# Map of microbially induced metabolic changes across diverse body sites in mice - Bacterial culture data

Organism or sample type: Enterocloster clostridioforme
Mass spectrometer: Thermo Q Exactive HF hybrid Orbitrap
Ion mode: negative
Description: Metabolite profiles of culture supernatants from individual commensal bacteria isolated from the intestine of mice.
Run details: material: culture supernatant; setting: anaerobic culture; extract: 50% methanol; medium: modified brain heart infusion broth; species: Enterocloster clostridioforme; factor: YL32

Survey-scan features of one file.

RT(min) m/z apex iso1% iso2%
5.02 373.123 7.4e4 - -
5.02 181.071 6.9e4 - -
5.02 319.095 4.6e4 - -
5.02 456.179 3.6e4 17 -
5.02 259.815 2.3e4 - -
5.02 226.082 1.9e4 - -
5.02 427.197 1.3e4 - -
5.03 246.061 4.0e4 11 -
5.04 223.071 7.6e4 9 -
5.04 255.821 6.8e4 - -
5.04 180.066 5.6e4 - -
5.04 101.024 1.4e4 - -
5.05 132.030 3.6e4 - -
5.05 375.129 2.1e4 - -
5.05 411.223 2.0e4 20 -
5.05 419.155 1.7e4 - -
5.05 168.066 1.4e4 - -
5.05 322.935 1.3e4 - -
5.05 353.109 1.2e4 - -
5.05 358.100 9.9e3 - -
5.07 257.818 7.3e4 - -
5.07 159.869 4.1e4 - -
5.07 334.116 2.7e4 - -
5.07 326.090 2.3e4 - -
5.07 361.135 1.9e4 - -
5.07 242.102 1.6e4 - -
5.07 383.155 1.6e4 - -
5.07 278.827 1.2e4 - -
5.08 181.071 8.0e4 5 -
5.08 346.139 5.5e4 17 -
5.08 167.836 4.4e4 - -
5.08 227.076 1.5e4 - -
5.08 230.012 1.5e4 - -
5.08 324.933 1.4e4 - -
5.09 84.990 6.2e4 - -
5.09 185.949 3.9e4 - -
5.09 381.084 2.4e4 - -
5.09 582.312 1.7e4 - -
5.09 201.039 1.4e4 - -
5.09 229.118 9.9e3 - -
5.11 187.024 5.7e4 - -
5.11 249.807 5.1e4 - -
5.11 397.207 2.5e4 - -
5.11 169.834 1.7e4 - -
5.11 171.831 1.5e4 - -
5.11 181.050 1.2e4 - -
5.11 144.959 1.1e4 - -
5.12 188.948 4.8e4 - -
5.12 174.040 3.8e4 - -
5.12 455.213 2.7e4 23 -
5.12 230.066 2.5e4 - -
5.12 89.040 1.2e4 - -
5.12 126.067 1.2e4 - -
5.12 375.139 1.1e4 - -
5.12 171.830 1.0e4 - -
5.13 220.027 5.0e4 7 -
5.13 169.833 4.0e4 - -
5.13 324.155 1.6e4 - -
5.14 89.009 1.0e4 - -
5.16 343.089 7.6e4 - -
5.16 218.066 4.9e4 - -
5.16 186.040 2.2e4 - -
5.16 190.017 1.8e4 - -
5.16 551.212 1.5e4 42 -
5.16 437.940 1.2e4 - -
5.16 421.032 1.0e4 - -
5.16 382.100 9.4e3 - -
5.17 159.029 4.9e4 - -
5.17 360.118 4.2e4 17 -
5.17 390.165 3.3e4 - -
5.17 445.153 3.1e4 - -
5.17 311.079 3.1e4 27 30
5.17 260.022 2.7e4 - -
5.17 338.098 2.4e4 - -
5.17 441.233 1.8e4 - -
5.17 377.027 1.5e4 - -
5.17 404.144 1.2e4 - -
5.17 375.027 1.0e4 - -
5.17 276.100 9.7e3 - -
5.18 562.247 3.6e4 23 -
5.18 530.236 1.6e4 - -
5.18 495.257 1.2e4 - -
5.18 217.034 1.0e4 - -
5.19 200.055 3.3e4 - -
5.19 535.184 2.7e4 - -
5.19 136.894 1.9e4 - -
5.19 221.066 1.2e4 - -
5.21 322.070 8.7e4 - -
5.21 295.051 7.5e4 11 34
5.21 257.113 6.2e4 12 -
5.21 358.999 3.4e4 - -
5.21 419.915 3.4e4 - -
5.21 421.912 3.3e4 - -
5.21 544.180 2.9e4 - -
5.21 404.181 2.7e4 - -
5.21 260.074 2.6e4 - -
5.21 260.072 2.3e4 - -
5.21 317.033 2.3e4 - -
5.21 366.072 2.3e4 - -
5.21 318.057 2.3e4 - -
